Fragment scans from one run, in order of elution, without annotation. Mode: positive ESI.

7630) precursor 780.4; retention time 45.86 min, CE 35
strong (>30%): 317.0 492.1 513.2 585.2 618.4 678.9 726.8 735.0 738.4 744.8 747.5 748.3 757.8 761.1 762.2 763.1
medium (5-30%): 357.1 438.1 461.0 479.3 489.0 539.4 617.2 655.4 708.8 710.8 756.1 764.6

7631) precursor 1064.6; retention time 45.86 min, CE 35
strong (>30%): 306.1 918.4 919.5 1046.5 1047.6
medium (5-30%): 307.2 434.2 452.2 592.3 610.4 760.4 772.6 900.5 901.5
weak (<5%): 304.2 1028.2

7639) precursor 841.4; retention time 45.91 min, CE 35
strong (>30%): 791.3 805.3 809.2 822.7 823.4
medium (5-30%): 459.3 464.1 626.3 629.2 647.3 648.5 652.3 666.1 679.1 683.9 773.4 779.3 787.5 825.7
weak (<5%): 318.6 490.4 684.5 729.4 755.1 772.6 809.8

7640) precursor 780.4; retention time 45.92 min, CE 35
strong (>30%): 438.4 479.2 506.8 713.5 735.9 744.2 748.3 759.4 761.6 762.3
medium (5-30%): 225.3 263.2 281.1 317.0 371.7 437.7 461.2 470.6 492.2 536.4 618.3 625.9 709.0 726.2 726.9 745.0 747.2 763.3

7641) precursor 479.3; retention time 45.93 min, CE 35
strong (>30%): 299.2 317.2 461.4
medium (5-30%): 147.1 159.3 161.1 187.1 189.1 192.8 201.1 203.2 207.0 225.1 243.4 253.1 271.3 281.2 285.3 293.4 297.4 371.2 381.4 407.4 443.3 451.2 460.8 462.9 470.2

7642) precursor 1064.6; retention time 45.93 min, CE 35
strong (>30%): 306.2 918.4 1046.6
medium (5-30%): 434.4 452.3 592.3 742.2 760.3 772.3 900.4
weak (<5%): 596.4 756.4

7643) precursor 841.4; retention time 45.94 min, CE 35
strong (>30%): 791.4 792.4 805.3 809.2 810.3 823.3 824.3
medium (5-30%): 521.6 612.0 626.2 630.0 644.3 647.2 648.2 652.0 661.3 662.2 666.3 679.5 680.3 684.7 760.5 769.3 773.3 774.2 787.5 806.4 818.5

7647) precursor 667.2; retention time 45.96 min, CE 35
strong (>30%): 287.1 535.1
medium (5-30%): 581.1
weak (<5%): 449.1

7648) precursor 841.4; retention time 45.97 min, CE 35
strong (>30%): 809.3 823.3
medium (5-30%): 626.1 629.2 647.3 652.2 661.3 665.6 666.3 679.3 684.1 773.4 790.3 791.2 805.2 808.1 822.5 826.7
weak (<5%): 778.1

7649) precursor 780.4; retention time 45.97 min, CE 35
strong (>30%): 443.2 726.5 748.4 757.4 760.8 761.7 762.5
medium (5-30%): 299.1 461.2 479.1 492.1 547.4 552.4 599.3 647.2 665.4 673.4 687.3 690.0 691.2 705.8 708.7 716.3 743.4 744.1 767.2 769.3 770.9

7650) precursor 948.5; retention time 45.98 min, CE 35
strong (>30%): 450.3 468.2 786.4
medium (5-30%): 306.2 466.2 630.4 930.4
weak (<5%): 768.4

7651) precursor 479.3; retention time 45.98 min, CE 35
strong (>30%): 299.3 461.2
medium (5-30%): 161.2 187.2 189.0 201.1 203.1 253.2 271.2 281.2 317.2 432.0 443.3 470.7
weak (<5%): 157.0 209.0 213.0 243.4 256.9 275.2 279.3 293.2 454.0 469.7

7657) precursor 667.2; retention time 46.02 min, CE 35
strong (>30%): 287.0 535.2
medium (5-30%): 581.0

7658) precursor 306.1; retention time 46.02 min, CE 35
strong (>30%): 121.9 217.1
medium (5-30%): 185.1 288.1 288.9

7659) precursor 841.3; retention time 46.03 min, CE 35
strong (>30%): 805.1 809.3 823.2
medium (5-30%): 585.0 629.3 647.3 661.5 679.2 684.3 755.4 773.3 791.1 796.1 808.3 826.5 831.4
weak (<5%): 824.0

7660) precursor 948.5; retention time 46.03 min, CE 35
strong (>30%): 450.2 468.3 786.5
medium (5-30%): 306.2 466.3 630.4 768.4 930.4

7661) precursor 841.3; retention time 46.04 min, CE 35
strong (>30%): 629.5 661.3 791.2 805.3 806.3 809.1 810.2 823.2 824.3 826.8
medium (5-30%): 467.5 510.6 555.1 630.3 633.6 644.0 647.3 652.2 657.8 662.1 679.3 680.3 699.9 704.3 731.2 787.1 792.3 793.4

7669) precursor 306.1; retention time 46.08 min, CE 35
strong (>30%): 121.8 217.0
medium (5-30%): 185.0 288.2 289.0

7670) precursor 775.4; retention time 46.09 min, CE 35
strong (>30%): 570.3 669.1 712.1 724.3 730.6 731.6 737.7 747.1 756.4
medium (5-30%): 260.3 286.9 295.1 369.4 371.0 408.0 413.6 415.4 440.6 513.0 535.9 612.5 613.3 614.1 643.2 657.4 659.4 693.2 757.4

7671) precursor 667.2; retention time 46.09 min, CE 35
strong (>30%): 287.0 535.1
medium (5-30%): 449.1

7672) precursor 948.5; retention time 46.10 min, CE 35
strong (>30%): 450.3 468.2 786.4 930.4
medium (5-30%): 306.2 630.3
weak (<5%): 288.1 768.5

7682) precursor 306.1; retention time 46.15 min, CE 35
strong (>30%): 121.9 217.0
medium (5-30%): 185.0 288.1 289.0

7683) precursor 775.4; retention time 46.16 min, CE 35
strong (>30%): 713.6 738.2 756.5
medium (5-30%): 468.3 469.3 512.5 612.4 613.3 641.5 661.1 673.6 688.6 714.4 726.7 729.2 730.6 731.4 734.4 739.1 742.2 757.3 762.1
weak (<5%): 285.0 416.2 435.8 439.5 525.3 740.0

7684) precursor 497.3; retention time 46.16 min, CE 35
strong (>30%): 479.0 479.9 489.0
medium (5-30%): 183.2 204.8 243.4 249.1 299.4 314.0 318.2 332.1 333.7 335.3 350.3 351.3 360.2 395.0 403.2 415.1 453.4 454.4 461.4 466.6 467.6 477.1 480.5 481.5 497.4

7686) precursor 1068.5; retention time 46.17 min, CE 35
strong (>30%): 306.2 1036.4 1050.2
medium (5-30%): 299.1 443.1 461.2 491.5 507.4 591.3 673.2 691.5 730.4 745.5 801.3 802.2 818.1 853.4 857.3 869.9 876.3 902.4 906.4 930.9 954.1 979.4 1001.2 1049.6
weak (<5%): 337.4

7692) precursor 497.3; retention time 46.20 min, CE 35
strong (>30%): 205.2 221.1 225.3 317.2 335.2 415.4 425.4 461.2 479.2
medium (5-30%): 142.6 158.7 199.2 224.1 241.1 293.1 299.2 316.2 333.4 354.1 361.2 372.1 410.4 424.7 436.0 437.3 453.3 469.2 470.3

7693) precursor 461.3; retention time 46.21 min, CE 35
strong (>30%): 281.2 299.2 443.3
medium (5-30%): 187.1 189.0 225.2 253.2 255.2 271.2 283.3 317.2 379.2 407.2 425.3
weak (<5%): 185.2 197.1 203.1 415.3

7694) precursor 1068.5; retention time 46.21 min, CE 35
strong (>30%): 306.2
medium (5-30%): 305.6 404.9 425.3 461.1 479.2 802.4 811.5 906.5 921.6 956.6 1017.8 1024.4 1035.8 1049.8
weak (<5%): 639.7 1050.6

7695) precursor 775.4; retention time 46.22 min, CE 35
strong (>30%): 713.6 738.4
medium (5-30%): 689.1 731.2 734.5 735.5
weak (<5%): 641.3

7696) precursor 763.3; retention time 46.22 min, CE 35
strong (>30%): 456.3 642.5 719.6 728.2 744.4 745.3
medium (5-30%): 439.3 445.3 455.1 578.3 600.7 601.3 606.4 617.3 640.6 647.7 684.4 691.0 700.5 703.3 708.4 709.3 720.3 721.4 731.8 738.5 739.9 747.3

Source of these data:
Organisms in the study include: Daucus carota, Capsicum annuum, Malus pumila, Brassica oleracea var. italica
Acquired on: LTQ-FT (Thermo Fisher Scientific)
Sample: organism: Capsicum annuum; isolate: KDRI2022_SE62_KP009; tissue: fruit
Study: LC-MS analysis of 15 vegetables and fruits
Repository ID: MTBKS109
